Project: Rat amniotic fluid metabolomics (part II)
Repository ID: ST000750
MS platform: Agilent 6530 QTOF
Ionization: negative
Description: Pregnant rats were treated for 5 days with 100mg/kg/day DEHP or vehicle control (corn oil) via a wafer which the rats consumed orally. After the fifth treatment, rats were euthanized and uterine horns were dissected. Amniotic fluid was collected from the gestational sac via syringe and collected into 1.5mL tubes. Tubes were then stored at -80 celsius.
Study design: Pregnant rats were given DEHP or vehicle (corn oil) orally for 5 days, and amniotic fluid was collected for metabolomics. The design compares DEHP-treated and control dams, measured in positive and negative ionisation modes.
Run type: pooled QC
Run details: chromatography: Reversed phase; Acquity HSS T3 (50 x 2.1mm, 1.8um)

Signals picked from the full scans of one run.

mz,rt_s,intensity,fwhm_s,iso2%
323.220,1370,3.5e4,4,3
374.132,1370,2.3e4,3,-
301.238,1370,1.8e4,4,-
595.420,1370,1.6e4,3,-
533.455,1370,1.4e4,3,8
594.395,1370,1.4e4,3,-
313.191,1370,9.9e3,4,-
376.131,1370,9.1e3,3,-
391.208,1370,8.7e3,3,-
638.422,1370,7.4e3,4,18
663.412,1370,6.6e3,4,16
873.646,1370,5.4e3,3,-
805.658,1370,5.2e3,3,-
365.229,1370,6.4e3,3,-
613.398,1370,6.2e3,5,48
375.146,1370,5.9e3,4,-
329.248,1371,5.6e4,3,3
453.178,1371,6.5e3,7,-
601.521,1372,2.5e4,6,14
403.164,1372,9.6e3,6,44
393.135,1372,7.9e3,6,64
428.187,1372,6.6e3,6,-
391.289,1372,9.5e4,13,-
305.248,1373,3.7e4,3,3
382.262,1373,1.1e4,21,-
281.249,1374,3.0e5,3,3
349.236,1374,2.2e4,3,-
627.539,1374,2.1e4,4,16
355.265,1374,1.2e4,3,-
381.174,1374,1.0e4,3,-
327.254,1374,1.0e4,3,-
411.204,1374,9.7e3,3,-
479.194,1374,6.2e3,5,-
339.207,1374,6.0e3,3,-
454.203,1374,5.9e3,3,14
429.181,1375,9.0e3,4,44
419.151,1375,7.0e3,4,79
393.288,1375,1.1e4,11,-
381.260,1376,4.4e4,21,-
331.265,1377,1.1e5,3,4
383.257,1377,1.6e4,21,-
399.250,1377,8.5e3,2,-
367.242,1377,6.5e3,3,-
269.249,1380,2.9e4,6,-
307.264,1381,1.6e4,3,-
357.279,1384,2.9e4,3,3
861.551,1384,7.7e3,20,24
333.279,1389,8.8e3,4,-
351.252,1390,2.7e4,4,4
383.190,1390,2.7e4,3,10
402.164,1390,1.2e4,3,-
651.482,1390,9.7e3,3,11
694.483,1390,9.0e3,4,18
419.239,1390,7.1e3,4,-
412.191,1390,6.7e3,4,-
650.458,1390,6.1e3,3,-
319.240,1390,6.0e3,4,41
719.476,1390,5.6e3,3,-
283.265,1391,3.4e5,4,2
413.220,1391,1.5e4,4,-
329.269,1391,1.4e4,4,-
341.223,1391,8.6e3,4,35
589.518,1391,7.8e3,3,-
481.210,1391,7.5e3,4,-
669.460,1391,7.2e3,4,57
431.195,1391,1.1e4,5,41
456.219,1391,9.5e3,5,12
659.433,1391,5.7e3,4,70
411.140,1391,5.4e3,4,-
283.109,1394,1.8e4,3,-
130.944,1394,1.5e5,78,5
100.934,1394,1.1e5,48,-
372.304,1394,1.3e4,4,37
134.893,1394,1.0e4,37,-
128.949,1394,7.8e3,32,-
98.939,1394,5.8e3,62,-
359.295,1395,1.1e4,3,-
309.280,1395,5.3e3,3,-
311.295,1415,6.5e3,4,-
719.534,1416,5.9e3,3,12
337.311,1420,1.4e4,3,-
745.551,1422,1.7e4,4,13
446.376,1429,6.0e3,4,-
734.535,1432,1.7e4,4,45
744.563,1432,1.3e4,3,16
830.510,1432,1.0e4,3,24
747.567,1441,1.2e5,4,11
815.553,1441,1.8e4,5,14
877.523,1441,8.1e3,5,15
737.538,1442,1.8e4,5,44
883.540,1442,6.2e3,5,-
746.580,1442,6.7e3,3,-
736.550,1443,5.4e3,3,-
146.924,1443,5.3e3,60,-
850.560,1446,5.2e3,4,23
750.531,1446,2.6e4,4,11
773.583,1450,5.9e3,5,18
134.890,1450,5.2e3,9,-
776.545,1454,3.5e4,6,13
844.533,1454,5.9e3,6,-
749.582,1455,1.8e4,4,13
850.560,1457,1.4e4,4,16
217.952,1460,1.3e4,24,-
738.507,1460,6.4e3,4,18
826.561,1461,7.0e4,5,14
894.547,1461,1.3e4,5,16
816.531,1461,8.8e3,5,45
956.516,1461,5.2e3,5,20
572.482,1463,6.3e4,4,38
582.511,1463,4.7e4,4,9
772.595,1463,9.4e3,4,15
762.567,1463,6.0e3,4,82
668.457,1463,5.9e3,4,19
802.562,1464,4.6e4,5,14
870.548,1464,8.6e3,5,14
792.534,1464,6.4e3,5,44
255.233,1465,8.8e3,79,-
764.526,1468,7.2e3,4,20
852.576,1468,1.5e4,5,18
746.513,1472,1.8e4,4,12
828.576,1472,6.9e3,10,18
509.376,1472,6.0e3,4,36
843.583,1475,5.6e3,5,18
775.598,1476,2.2e4,4,15
514.276,1476,2.1e4,4,14
504.247,1476,9.5e3,4,43
765.571,1476,8.1e3,4,39
584.525,1476,8.1e3,4,13
130.944,1477,1.6e5,5,4
100.934,1477,1.3e5,5,4
421.227,1477,1.0e5,4,8
325.184,1477,2.9e4,5,7
722.513,1477,2.4e4,3,14
574.497,1477,2.2e4,3,40
485.273,1477,2.1e4,3,-
134.894,1477,1.6e4,6,-
486.278,1477,1.4e4,3,11
921.695,1477,9.6e3,3,52
128.949,1477,8.4e3,5,-
764.575,1477,7.2e3,3,-
896.564,1477,7.1e3,4,76
98.939,1477,7.0e3,5,-
530.270,1477,6.4e3,4,23
857.520,1477,5.8e3,24,32
110.976,1477,5.2e3,3,-
556.218,1478,1.2e4,6,62
546.190,1478,8.6e3,6,89
772.530,1480,7.7e3,5,13
778.562,1481,4.8e4,5,13
846.548,1481,1.2e4,5,13
908.519,1481,5.4e3,5,-
768.532,1481,6.2e3,5,46
748.530,1485,1.1e4,4,15
367.358,1489,6.1e3,4,-
804.577,1489,7.4e4,5,14
872.564,1489,1.5e4,6,17
794.548,1489,9.5e3,6,43
934.533,1489,5.8e3,6,17
217.952,1490,1.3e4,30,7
283.264,1493,5.5e3,51,-
255.233,1493,9.1e3,50,-
878.597,1494,7.0e3,5,17
766.540,1499,1.9e4,5,13
844.564,1500,6.9e3,6,51
854.593,1500,5.6e4,5,15
922.579,1500,1.2e4,6,21
173.926,1500,6.1e3,113,-
129.936,1501,5.8e3,139,-
800.626,1502,5.5e3,4,16
600.513,1504,1.5e4,4,38
610.542,1504,7.9e3,4,16
830.593,1504,3.2e4,6,14
898.580,1504,7.5e3,6,14
700.527,1509,5.6e3,5,9
465.305,1513,1.3e4,40,-
774.544,1514,1.1e4,5,-
790.598,1519,7.2e3,6,21
803.629,1520,5.8e3,6,19
750.545,1521,9.4e3,5,17
806.593,1527,8.9e3,6,17
832.608,1538,1.4e4,6,-
855.659,1542,1.4e4,6,19
940.620,1565,5.3e3,6,31
230.870,1572,5.4e3,41,-
200.858,1575,5.8e3,41,-
831.660,1581,9.7e3,7,20
925.662,1588,5.8e3,7,20
857.675,1589,2.2e4,7,16
776.550,1591,7.0e3,6,23
102.937,1619,5.3e3,168,-
230.870,1638,5.5e3,77,-
778.566,1653,9.8e3,7,24
859.691,1668,7.4e3,10,19
780.582,1754,1.0e4,9,21
